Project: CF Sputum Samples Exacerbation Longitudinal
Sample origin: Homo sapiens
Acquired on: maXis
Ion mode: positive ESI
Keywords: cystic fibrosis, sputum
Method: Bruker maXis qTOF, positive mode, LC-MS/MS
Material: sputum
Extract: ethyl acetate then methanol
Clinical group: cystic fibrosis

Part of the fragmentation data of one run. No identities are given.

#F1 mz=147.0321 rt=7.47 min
105.0458 (59) | 106.0218 (46)
116.9361 (43) | 116.9727 (38)
117.9411 (46) | 121.9735 (68)
123.9663 (50) | 124.0151 (52)
131.9605 (50) | 132.0757 (50)
133.0755 (45) | 133.9647 (77)
134.0115 (27) | 134.0997 (53)
134.9393 (46) | 135.1046 (100)
145.0849 (34)

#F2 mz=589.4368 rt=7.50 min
236.9102 (4) | 264.2743 (6)
269.9959 (7) | 300.8883 (5)
309.1116 (8) | 310.0009 (5)
315.2122 (8) | 330.0860 (10)
338.9089 (5) | 356.8773 (7)
366.8833 (6) | 368.0010 (4)
368.8835 (6) | 372.8810 (5)
389.1571 (8) | 392.8642 (11)
404.8297 (7) | 408.8616 (5)
425.8105 (12) | 426.3322 (8)
430.8603 (7) | 433.2140 (6)
468.8328 (4) | 473.8188 (7)
475.2842 (6) | 500.7954 (5)
503.2122 (6) | 503.8196 (11)
504.3647 (8) | 508.4581 (6)
524.3089 (4) | 526.7863 (8)
538.7433 (6) | 544.8116 (4)
586.3364 (6) | 589.4348 (100)

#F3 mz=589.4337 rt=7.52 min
123.0427 (9) | 197.9906 (6)
222.1351 (7) | 258.2749 (5)
288.9879 (5) | 317.1833 (4)
319.8971 (3) | 336.8639 (6)
339.2130 (4) | 354.8800 (4)
356.8360 (3) | 357.1631 (5)
370.8623 (3) | 382.8658 (5)
392.8524 (2) | 404.9034 (7)
414.8351 (5) | 426.3240 (6)
438.8575 (5) | 440.7816 (6)
453.8549 (7) | 454.9707 (4)
483.2048 (3) | 484.8467 (7)
488.2093 (4) | 491.3585 (2)
497.1412 (4) | 498.8600 (5)
513.1089 (3) | 528.8118 (5)
543.1824 (7) | 545.2995 (5)
586.3123 (6) | 586.7171 (4)
587.7202 (3) | 589.4338 (100)

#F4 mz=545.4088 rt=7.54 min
128.9615 (6) | 135.0040 (4)
138.0573 (7) | 184.0798 (6)
195.0612 (4) | 207.8988 (4)
211.0962 (5) | 220.9384 (7)
223.9095 (5) | 292.8951 (5)
312.9161 (5) | 313.2049 (5)
315.2758 (7) | 323.1659 (4)
328.9083 (4) | 340.8387 (4)
344.8332 (4) | 348.9922 (5)
349.2674 (6) | 371.2226 (6)
378.7530 (6) | 395.2148 (6)
408.8657 (5) | 443.2586 (4)
454.8434 (4) | 465.3489 (6)
471.3312 (6) | 478.8356 (9)
479.3310 (10) | 481.0068 (5)
481.1334 (5) | 492.0469 (5)
502.8195 (4) | 516.8394 (9)
523.2294 (5) | 545.4091 (100)

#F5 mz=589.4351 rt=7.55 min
104.1085 (33) | 177.1130 (37)
194.9417 (29) | 245.0693 (29)
258.2749 (32) | 265.2653 (30)
283.1579 (37) | 284.9255 (20)
313.2225 (35) | 329.1502 (45)
347.8703 (20) | 353.2360 (22)
353.2711 (36) | 359.8801 (23)
404.3590 (27) | 408.8576 (38)
415.2365 (21) | 416.8643 (27)
428.3193 (32) | 434.7439 (29)
455.2849 (38) | 456.8085 (25)
460.2199 (24) | 473.3078 (33)
479.3365 (25) | 494.8276 (33)
503.2390 (38) | 511.8024 (21)
518.2792 (38) | 520.1566 (38)
522.7925 (25) | 523.7941 (30)
534.8056 (32) | 537.3307 (23)
587.3199 (26) | 589.4357 (100)

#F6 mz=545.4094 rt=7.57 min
104.1096 (11) | 123.1169 (17)
125.0055 (11) | 177.0971 (11)
184.0798 (13) | 193.0954 (14)
234.2679 (13) | 265.2653 (13)
274.8937 (15) | 318.8549 (10)
320.2068 (14) | 322.2328 (13)
323.1444 (14) | 331.2876 (13)
337.2110 (14) | 340.8792 (16)
343.1906 (14) | 362.8916 (11)
368.9752 (13) | 371.1613 (11)
392.2372 (11) | 395.4878 (13)
396.0027 (13) | 404.8434 (16)
406.4748 (12) | 419.2570 (13)
426.3240 (11) | 442.4964 (16)
450.8074 (13) | 459.3109 (11)
462.9093 (12) | 478.3567 (12)
484.8292 (12) | 494.7966 (11)
543.3726 (11) | 545.4052 (100)

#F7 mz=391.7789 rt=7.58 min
125.0189 (40) | 135.0526 (35)
136.0791 (43) | 149.0265 (38)
224.0643 (32) | 243.0546 (48)
260.2553 (55) | 264.2776 (35)
279.1568 (43) | 279.2200 (43)
280.2818 (38) | 285.1742 (40)
290.2139 (41) | 291.9626 (42)
294.8933 (46) | 299.0821 (33)
300.9332 (36) | 312.9142 (66)
319.2033 (33) | 320.2104 (57)
321.1512 (41) | 326.8938 (33)
327.9922 (38) | 333.2585 (52)
337.1818 (33) | 337.9094 (34)
339.2239 (100) | 340.2299 (40)
346.2501 (37) | 350.8685 (33)
351.2340 (35) | 353.8834 (39)
356.8773 (36) | 366.1136 (39)
369.8780 (33) | 379.1094 (34)

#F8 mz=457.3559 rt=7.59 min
136.9339 (10) | 139.1139 (9)
141.1683 (9) | 154.9460 (7)
181.0251 (10) | 215.0908 (8)
229.1694 (10) | 240.9154 (8)
241.9792 (6) | 242.9305 (8)
272.8780 (8) | 278.1004 (8)
284.8819 (9) | 291.0961 (11)
294.1669 (7) | 295.1850 (7)
313.2105 (7) | 321.2063 (14)
322.8225 (6) | 322.8690 (7)
323.0872 (8) | 324.2437 (7)
328.8867 (8) | 331.2224 (9)
334.8652 (7) | 336.8748 (7)
339.2268 (11) | 340.3392 (8)
347.1432 (7) | 347.8629 (6)
349.2306 (8) | 364.8619 (8)
383.8595 (9) | 390.1157 (6)
433.1436 (7) | 457.3540 (100)

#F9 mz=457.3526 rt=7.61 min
149.0065 (4) | 151.1495 (5)
163.0163 (4) | 223.9764 (5)
241.9655 (6) | 259.9889 (6)
264.2743 (9) | 269.8814 (5)
284.9323 (5) | 295.2001 (18)
296.1945 (4) | 300.1707 (5)
310.9162 (5) | 313.2062 (9)
314.2112 (5) | 314.8928 (5)
326.3183 (5) | 331.2187 (9)
332.2217 (9) | 336.2140 (4)
340.2218 (5) | 340.8608 (5)
342.8331 (6) | 344.9109 (4)
350.2239 (5) | 361.2443 (5)
369.2199 (5) | 373.1501 (5)
375.2328 (5) | 390.8629 (6)
400.8848 (4) | 409.1273 (4)
413.8061 (5) | 414.8351 (5)
455.3231 (4) | 457.3532 (100)

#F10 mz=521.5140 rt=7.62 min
140.1463 (50) | 237.1155 (50)
330.1511 (61) | 332.1793 (50)
332.2264 (45) | 339.2945 (100)
353.2629 (47) | 356.0845 (49)
368.9676 (62) | 369.2276 (49)
374.1772 (59) | 392.2649 (49)
395.9867 (47) | 420.7987 (53)
434.0636 (68) | 439.4330 (62)
439.8211 (51) | 441.2957 (54)
444.4788 (56) | 451.4753 (54)
452.4908 (71) | 454.0118 (57)
460.5060 (48) | 464.3663 (56)
466.1907 (47) | 470.4804 (48)
479.3540 (50) | 480.3436 (46)
481.2334 (58) | 483.2144 (53)
490.4016 (53) | 498.9931 (64)
506.3556 (64) | 507.4927 (63)
519.2510 (66) | 519.3172 (52)

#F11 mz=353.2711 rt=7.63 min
95.0857 (29) | 99.9466 (28)
112.9914 (37) | 131.0038 (66)
134.9954 (28) | 138.0432 (33)
149.0138 (31) | 162.9570 (38)
172.1112 (29) | 177.0229 (29)
210.9285 (28) | 227.0473 (32)
241.1193 (27) | 243.8558 (33)
261.1165 (29) | 265.1429 (29)
270.9451 (30) | 273.1411 (35)
285.1803 (32) | 289.1994 (34)
290.8992 (29) | 293.1847 (40)
294.9071 (75) | 295.1542 (29)
295.1918 (100) | 297.2093 (32)
305.0382 (31) | 310.9302 (32)
311.1900 (36) | 313.2043 (80)
313.2124 (66) | 328.9372 (27)
331.2368 (37) | 332.2337 (30)
336.2250 (37) | 342.8184 (34)

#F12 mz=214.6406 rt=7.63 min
95.0848 (42) | 97.9964 (59)
98.9740 (46) | 100.9919 (40)
103.9573 (46) | 112.9928 (40)
114.0934 (39) | 116.9727 (54)
131.0030 (100) | 132.9790 (35)
140.9556 (44) | 144.9938 (18)
149.0167 (37) | 156.0553 (39)
158.9300 (43) | 169.0932 (28)
171.9285 (39) | 174.1038 (36)
174.9952 (50) | 184.1014 (46)
185.0965 (55) | 191.9908 (36)
198.9355 (46) | 213.1048 (54)

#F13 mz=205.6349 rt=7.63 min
68.9925 (11) | 95.0887 (15)
97.9865 (10) | 98.9753 (7)
100.9899 (8) | 109.0963 (11)
112.9949 (12) | 118.9982 (11)
131.0037 (100) | 132.0049 (13)
133.0066 (10) | 134.9416 (8)
141.9616 (13) | 144.9794 (15)
149.0133 (29) | 149.1328 (8)
161.1380 (9) | 167.0305 (12)
172.0303 (8) | 182.9528 (10)
184.9503 (6) | 187.0429 (13)
197.0592 (8) | 197.9150 (9)
199.0674 (12)

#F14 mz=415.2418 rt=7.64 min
119.0894 (6) | 123.1257 (6)
137.0178 (7) | 149.0162 (6)
162.0969 (6) | 163.0155 (6)
179.0145 (7) | 184.0729 (11)
204.0970 (7) | 231.1137 (6)
253.1543 (6) | 270.2314 (6)
272.1487 (6) | 277.1288 (6)
295.1985 (77) | 296.2028 (14)
299.1957 (8) | 313.2078 (100)
313.2789 (10) | 314.2133 (19)
316.8786 (7) | 321.2169 (11)
323.2267 (6) | 325.2108 (6)
331.0015 (7) | 331.2179 (95)
331.2554 (6) | 332.2221 (15)
333.2291 (6) | 337.1978 (8)
339.2239 (12) | 339.2717 (6)
349.2256 (12) | 354.1942 (7)
363.2632 (13) | 413.3272 (51)

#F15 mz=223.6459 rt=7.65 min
95.0848 (9) | 98.9745 (28)
100.9912 (9) | 101.9481 (16)
109.0996 (13) | 111.1157 (11)
112.9919 (26) | 115.9653 (10)
123.1169 (9) | 131.0035 (100)
133.0043 (15) | 137.1305 (7)
137.9637 (10) | 140.9650 (24)
143.9986 (10) | 147.0042 (8)
149.0131 (49) | 154.9584 (13)
155.9801 (10) | 158.9711 (28)
162.0057 (10) | 164.9370 (10)
166.9412 (7) | 167.0286 (26)
176.9837 (14) | 181.9931 (11)
184.2067 (11) | 188.8217 (6)
195.0667 (10) | 198.1335 (8)
198.9579 (10) | 199.9642 (10)
200.0007 (6) | 200.9560 (8)
202.0012 (8) | 210.9025 (8)

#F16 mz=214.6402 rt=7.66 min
112.9864 (28) | 113.9404 (33)
114.0913 (36) | 131.0029 (100)
134.9936 (22) | 143.0949 (28)
144.9531 (25) | 145.1065 (31)
149.0153 (52) | 155.9186 (18)
156.9591 (28) | 159.0555 (15)
163.9723 (26) | 176.9382 (20)
189.1501 (17) | 198.9832 (17)
200.9391 (28) | 201.1761 (16)
202.0182 (27) | 212.9189 (26)

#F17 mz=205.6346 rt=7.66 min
97.9924 (16) | 98.9751 (19)
100.9899 (15) | 104.9805 (12)
112.9901 (37) | 113.9616 (16)
113.9911 (15) | 114.9987 (20)
116.9856 (21) | 117.0114 (19)
125.9374 (16) | 125.9910 (26)
131.0030 (100) | 133.0387 (13)
134.9994 (32) | 149.0117 (72)
150.0164 (19) | 151.0908 (22)
151.1275 (16) | 163.0383 (20)
164.0181 (17) | 167.0257 (27)
179.0411 (10) | 184.9530 (13)
188.1523 (11) | 189.0488 (18)
195.0139 (16) | 200.0993 (9)
203.0548 (18)

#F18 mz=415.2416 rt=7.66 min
104.1096 (10) | 112.9919 (15)
121.1025 (17) | 131.0026 (15)
136.9284 (8) | 137.0223 (16)
149.0133 (15) | 184.0744 (8)
198.9720 (11) | 201.0865 (9)
224.9470 (9) | 231.1077 (19)
252.9074 (9) | 259.1808 (11)
291.0452 (9) | 295.1984 (50)
296.2047 (14) | 302.8992 (13)
313.2090 (100) | 314.2139 (14)
314.2906 (9) | 317.1975 (10)
321.0443 (11) | 321.2215 (16)
322.2196 (15) | 331.2206 (78)
332.2206 (22) | 333.2507 (10)
339.2237 (13) | 343.1923 (12)
343.2238 (9) | 349.8702 (11)
357.2571 (9) | 367.1945 (16)
371.2261 (10) | 413.3264 (37)

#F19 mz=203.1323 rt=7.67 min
98.9780 (27) | 101.9481 (21)
112.9882 (28) | 118.9526 (23)
120.0949 (28) | 120.9952 (31)
131.0017 (100) | 132.9745 (8)
133.0318 (26) | 135.1035 (19)
140.9603 (28) | 142.9426 (24)
142.9616 (28) | 143.9986 (21)
144.9818 (20) | 149.0176 (16)
159.9679 (21) | 169.9587 (22)
175.1348 (32) | 176.9832 (27)
179.0784 (23) | 195.9851 (21)

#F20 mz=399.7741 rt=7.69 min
124.9944 (19) | 128.0568 (23)
135.0040 (17) | 137.0979 (22)
161.0218 (21) | 163.0179 (21)
184.0798 (20) | 200.0739 (20)
222.0906 (25) | 243.1415 (21)
261.1550 (23) | 262.9172 (35)
269.1333 (21) | 284.6971 (27)
295.1927 (53) | 296.8594 (24)
309.2900 (20) | 312.8774 (22)
313.2059 (56) | 321.2140 (98)
322.2168 (24) | 323.2303 (24)
329.2260 (19) | 330.0716 (20)
331.2193 (62) | 337.9021 (22)
339.2210 (100) | 352.0439 (22)
354.8875 (20) | 357.2367 (42)
359.8687 (23) | 370.7473 (20)
374.7703 (23) | 378.2961 (19)
379.2606 (20) | 391.1305 (17)

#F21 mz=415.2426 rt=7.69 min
125.0016 (45) | 141.0406 (23)
155.1071 (24) | 162.9496 (33)
164.0207 (26) | 166.0866 (27)
184.0757 (25) | 211.0673 (23)
213.0031 (26) | 224.1150 (35)
252.9201 (24) | 264.2679 (25)
265.0514 (29) | 295.1974 (95)
296.1966 (35) | 302.8978 (33)
304.8818 (24) | 313.2108 (100)
321.2068 (39) | 322.2195 (27)
330.9109 (28) | 331.0340 (29)
331.2191 (90) | 337.2117 (41)
338.2094 (29) | 339.2220 (93)
341.1989 (31) | 343.2169 (25)
344.2090 (25) | 345.8318 (23)
355.2100 (24) | 357.2357 (42)
371.2191 (53) | 372.2049 (23)
385.2098 (25) | 413.3295 (37)

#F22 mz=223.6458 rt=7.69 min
101.9492 (49) | 112.9878 (54)
114.9581 (51) | 124.1237 (33)
131.0058 (58) | 134.9432 (100)
137.9380 (27) | 137.9637 (35)
140.9618 (84) | 141.9805 (67)
146.0453 (56) | 148.0726 (22)
158.9708 (74) | 162.0082 (48)
166.0635 (26) | 167.0215 (29)
171.0372 (36) | 173.9306 (59)
176.9859 (59) | 181.0626 (44)
182.7779 (15) | 185.0233 (54)
185.1371 (13) | 186.0508 (35)
191.9495 (64) | 196.9614 (56)
200.0036 (29)

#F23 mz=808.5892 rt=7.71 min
91.0531 (21) | 104.1096 (18)
120.9645 (20) | 146.9842 (21)
171.1153 (20) | 184.0774 (100)
185.0775 (20) | 191.9991 (22)
206.0549 (23) | 339.9979 (20)
340.2915 (22) | 343.1906 (18)
398.9068 (18) | 430.9016 (19)
466.2810 (18) | 504.3369 (18)
542.3200 (17) | 565.3621 (21)
603.0408 (18) | 603.5414 (18)
605.5849 (19) | 625.5292 (33)
626.5350 (21) | 653.7934 (23)
669.5657 (23) | 681.4988 (21)
684.5103 (19) | 688.7919 (22)
704.4448 (18) | 739.5489 (21)
743.5810 (19) | 749.5198 (60)
750.5222 (20) | 767.5849 (18)
804.6331 (18) | 808.5880 (84)

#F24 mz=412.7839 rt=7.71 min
136.9324 (23) | 158.0356 (26)
158.9727 (23) | 171.0137 (21)
189.0214 (23) | 209.0770 (26)
215.0529 (30) | 218.0077 (22)
240.1098 (21) | 258.0383 (21)
265.2668 (32) | 272.1519 (33)
272.9734 (22) | 295.1977 (44)
295.2260 (25) | 305.2364 (27)
306.9076 (22) | 313.3317 (27)
318.2334 (23) | 319.2014 (67)
320.1975 (29) | 321.2119 (33)
323.1963 (23) | 337.2048 (48)
339.2243 (100) | 340.2300 (51)
346.2501 (22) | 354.2691 (23)
356.1671 (27) | 357.2395 (29)
358.2421 (28) | 365.0292 (27)
370.8835 (22) | 371.8748 (24)
372.2164 (21) | 385.2762 (28)

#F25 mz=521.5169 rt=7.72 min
135.0086 (48) | 173.0786 (45)
184.0771 (43) | 184.0987 (38)
233.0875 (45) | 283.1278 (42)
307.1587 (50) | 330.9109 (51)
349.3716 (52) | 353.2704 (47)
357.2383 (38) | 357.8405 (52)
363.9957 (63) | 378.2381 (52)
395.7649 (47) | 399.7897 (53)
400.2793 (64) | 425.7325 (46)
425.9502 (46) | 433.4833 (39)
433.7320 (51) | 442.4858 (100)
447.8586 (52) | 451.4922 (61)
456.3131 (39) | 474.8071 (51)
475.2573 (52) | 478.3572 (83)
479.3281 (39) | 481.0679 (46)
483.8335 (44) | 488.2841 (41)
498.4911 (57) | 498.5222 (49)
499.2023 (43) | 507.4953 (93)

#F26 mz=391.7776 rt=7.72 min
114.9261 (36) | 147.0790 (29)
149.0224 (100) | 150.0334 (28)
167.0364 (31) | 180.9582 (33)
193.1010 (35) | 207.1534 (23)
217.0215 (31) | 218.9402 (23)
228.1041 (30) | 264.2743 (22)
291.8640 (23) | 305.1773 (30)
313.1274 (24) | 314.2166 (29)
321.2036 (30) | 321.2297 (30)
326.9658 (25) | 331.2192 (26)
332.2207 (27) | 337.2128 (45)
339.2294 (72) | 341.1916 (33)
346.2427 (40) | 348.1896 (23)
349.2339 (32) | 357.2368 (22)
361.1951 (22) | 362.2171 (24)
367.8751 (27) | 368.8720 (33)
372.2433 (23) | 373.2731 (34)
381.7685 (32) | 389.2675 (35)

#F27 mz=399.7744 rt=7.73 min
125.0011 (17) | 163.0141 (30)
164.0207 (18) | 180.9609 (15)
181.0251 (17) | 184.0825 (23)
201.9928 (19) | 216.9746 (16)
242.0782 (16) | 246.1204 (24)
258.0383 (17) | 272.1487 (21)
272.2767 (19) | 286.9582 (18)
295.1994 (37) | 313.2090 (69)
314.8943 (18) | 315.2122 (19)
321.2144 (56) | 322.2181 (21)
323.2446 (20) | 330.8965 (17)
331.2155 (45) | 332.2130 (21)
339.2253 (100) | 340.2304 (17)
341.1989 (16) | 343.2000 (45)
347.0283 (20) | 357.2321 (51)
359.2347 (17) | 367.8712 (16)
368.0240 (18) | 376.0389 (19)
383.3021 (16) | 390.0921 (17)

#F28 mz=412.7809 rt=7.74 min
97.0628 (22) | 171.0116 (21)
223.0913 (26) | 255.1277 (25)
256.1014 (24) | 272.1663 (29)
278.0373 (20) | 281.1588 (25)
282.1909 (21) | 300.9263 (22)
301.1430 (31) | 303.9859 (30)
316.8650 (23) | 317.2472 (23)
319.1895 (29) | 321.2130 (96)
322.2121 (21) | 330.8929 (30)
331.2158 (35) | 332.2272 (22)
338.2173 (24) | 338.8356 (23)
339.2248 (100) | 347.8035 (24)
352.8806 (35) | 356.0394 (23)
357.2326 (45) | 358.2273 (22)
360.2766 (24) | 370.8852 (24)
375.2648 (21) | 380.8669 (35)
391.7644 (28) | 404.8274 (24)
408.8818 (24) | 411.1922 (23)

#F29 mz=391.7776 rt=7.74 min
112.1208 (43) | 113.1367 (38)
136.9278 (40) | 149.0261 (36)
157.0589 (40) | 167.0318 (41)
184.0798 (36) | 198.9692 (44)
231.1228 (44) | 243.9304 (50)
279.2665 (45) | 280.8185 (49)
291.9082 (40) | 294.8944 (41)
296.9074 (38) | 307.1936 (43)
312.9056 (49) | 319.1956 (69)
320.9016 (45) | 321.2129 (61)
321.2368 (39) | 322.2145 (43)
332.8833 (45) | 337.2096 (78)
339.2094 (38) | 339.2350 (40)
343.2012 (100) | 344.2010 (76)
344.8702 (59) | 345.2103 (38)
346.1983 (39) | 347.9334 (44)
357.2346 (47) | 361.2102 (42)
362.2187 (38) | 370.7550 (48)

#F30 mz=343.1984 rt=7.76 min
97.9668 (41) | 105.0070 (96)
112.9925 (52) | 123.0131 (55)
125.0011 (38) | 140.0050 (46)
150.0017 (54) | 151.0077 (55)
151.0419 (35) | 153.0222 (37)
159.0254 (42) | 165.0188 (46)
169.0234 (38) | 171.0294 (46)
185.0667 (40) | 192.9544 (52)
197.0480 (49) | 207.0360 (37)
211.0656 (72) | 213.0583 (54)
221.0567 (37) | 223.1002 (43)
226.9154 (41) | 234.0669 (59)
240.2332 (42) | 241.0791 (44)
251.1413 (67) | 254.8799 (34)
257.1088 (42) | 261.1583 (37)
263.0915 (51) | 295.1918 (41)
326.1853 (47) | 326.8938 (38)
341.1796 (37) | 343.1964 (100)
